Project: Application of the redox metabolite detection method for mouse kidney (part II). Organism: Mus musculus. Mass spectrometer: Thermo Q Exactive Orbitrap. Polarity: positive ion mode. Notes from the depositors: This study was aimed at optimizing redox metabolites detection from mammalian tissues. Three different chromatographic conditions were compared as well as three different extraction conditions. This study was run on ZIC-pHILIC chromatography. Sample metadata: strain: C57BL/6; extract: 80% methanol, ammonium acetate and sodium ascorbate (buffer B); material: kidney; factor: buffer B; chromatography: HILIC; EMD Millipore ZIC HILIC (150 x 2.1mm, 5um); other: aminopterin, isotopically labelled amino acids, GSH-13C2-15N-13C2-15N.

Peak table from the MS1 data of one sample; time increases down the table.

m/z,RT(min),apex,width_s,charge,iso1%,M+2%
115.095,11.60,3.8e4,11,-,-,-
103.956,11.60,3.6e4,11,-,-,-
74.060,11.60,3.5e4,31,-,-,-
304.079,11.60,3.4e4,9,-,-,-
156.138,11.63,4.3e4,39,-,-,-
322.910,11.63,4.2e4,22,-,-,-
246.922,11.63,4.0e4,17,-,-,-
233.968,11.63,3.8e4,22,-,-,-
250.086,11.63,3.7e4,13,-,-,-
168.138,11.63,3.6e4,11,-,-,-
156.102,11.63,3.5e4,11,-,-,-
185.990,11.63,3.4e4,11,-,-,-
265.111,11.67,1.9e5,39,-,-,-
156.948,11.67,8.6e4,13,-,-,-
436.342,11.67,6.2e4,94,-,-,-
125.096,11.67,4.5e4,50,-,-,-
212.164,11.67,4.2e4,83,-,-,-
268.893,11.67,4.0e4,15,-,-,-
304.161,11.71,1.1e5,17,-,-,-
316.188,11.71,4.4e4,17,-,-,-
148.060,11.74,3.7e5,9,-,-,-
162.076,11.74,9.3e4,11,-,-,-
180.087,11.74,6.6e4,44,-,-,-
247.140,11.74,5.4e4,13,-,-,-
484.277,11.74,4.8e4,17,-,-,-
109.101,11.74,4.1e4,107,-,-,-
189.149,11.74,3.7e4,44,-,-,-
117.102,11.74,3.5e4,11,-,-,-
242.642,11.78,2.1e5,17,2,28,-
323.145,11.78,1.5e5,20,-,-,-
132.102,11.78,1.0e5,50,-,-,-
590.090,11.78,7.4e4,15,-,-,-
689.209,11.78,5.9e4,13,-,-,-
263.087,11.78,5.2e4,11,-,-,-
486.202,11.78,5.1e4,15,-,-,-
189.123,11.78,4.9e4,28,-,-,-
198.112,11.78,4.4e4,41,-,-,-
194.154,11.78,3.7e4,15,-,-,-
635.142,11.82,2.4e5,15,1,25,-
307.083,11.82,1.6e5,15,-,-,-
657.124,11.82,5.9e4,13,-,-,-
641.150,11.82,3.9e4,11,-,-,-
249.072,11.82,3.8e4,9,-,-,-
221.149,11.82,3.6e4,11,-,-,-
316.161,11.85,2.2e5,15,-,-,-
619.167,11.85,1.9e5,15,1,23,-
669.080,11.85,1.1e5,17,-,-,-
616.162,11.85,6.5e4,13,-,-,-
158.913,11.85,6.5e4,92,-,-,-
671.075,11.85,5.6e4,13,-,-,-
292.043,11.85,5.5e4,13,-,-,-
180.894,11.85,5.2e4,20,-,-,-
296.998,11.85,5.1e4,11,-,-,-
284.869,11.85,5.0e4,13,-,-,-
711.127,11.85,4.3e4,9,-,-,-
284.879,11.85,4.1e4,17,-,-,-
201.963,11.85,4.1e4,15,-,-,-
169.086,11.85,3.9e4,17,-,-,-
733.109,11.85,3.7e4,9,-,-,-
221.008,11.85,3.7e4,9,-,-,-
183.138,11.85,3.6e4,33,-,-,-
363.023,11.85,3.5e4,15,-,-,-
262.888,11.89,2.1e5,13,-,-,-
621.444,11.89,1.3e5,33,-,-,-
202.997,11.89,7.3e4,15,-,-,-
218.975,11.89,6.4e4,17,-,-,-
158.904,11.89,5.7e4,15,-,-,-
195.959,11.89,5.6e4,17,-,-,-
278.862,11.89,5.3e4,11,-,-,-
337.172,11.89,5.3e4,15,-,-,-
334.124,11.89,4.4e4,20,-,-,-
220.887,11.89,3.4e4,9,-,-,-
164.921,11.92,3.3e5,22,-,-,-
709.792,11.92,1.3e5,37,-,-,-
204.913,11.92,8.7e4,20,-,-,-
198.896,11.92,8.2e4,17,-,-,-
262.897,11.92,7.6e4,22,-,-,-
517.430,11.92,5.4e4,81,-,-,-
199.930,11.92,5.1e4,11,-,-,-
224.979,11.92,4.8e4,11,-,-,-
828.424,11.92,4.6e4,11,-,-,-
223.945,11.92,4.1e4,13,-,-,-
217.941,11.92,4.1e4,11,-,-,-
116.071,11.92,3.9e4,31,-,-,-
222.911,11.92,3.5e4,17,-,-,-
444.032,11.96,2.6e5,22,-,-,-
621.570,11.96,1.3e5,13,-,-,-
466.014,11.96,8.7e4,17,-,-,-
828.256,11.96,8.3e4,13,-,-,-
828.089,11.96,8.2e4,13,-,-,-
238.889,11.96,5.8e4,17,-,-,-
166.107,11.96,5.8e4,74,-,-,-
317.149,11.96,5.4e4,356,-,-,-
340.268,11.96,5.1e4,28,-,-,-
163.112,11.96,4.7e4,17,-,-,-
167.154,11.96,4.2e4,17,-,-,-
372.066,11.96,4.0e4,13,-,-,-
156.102,11.96,3.7e4,22,-,-,-
173.154,11.96,3.7e4,15,-,-,-
758.222,11.96,3.5e4,35,-,-,-
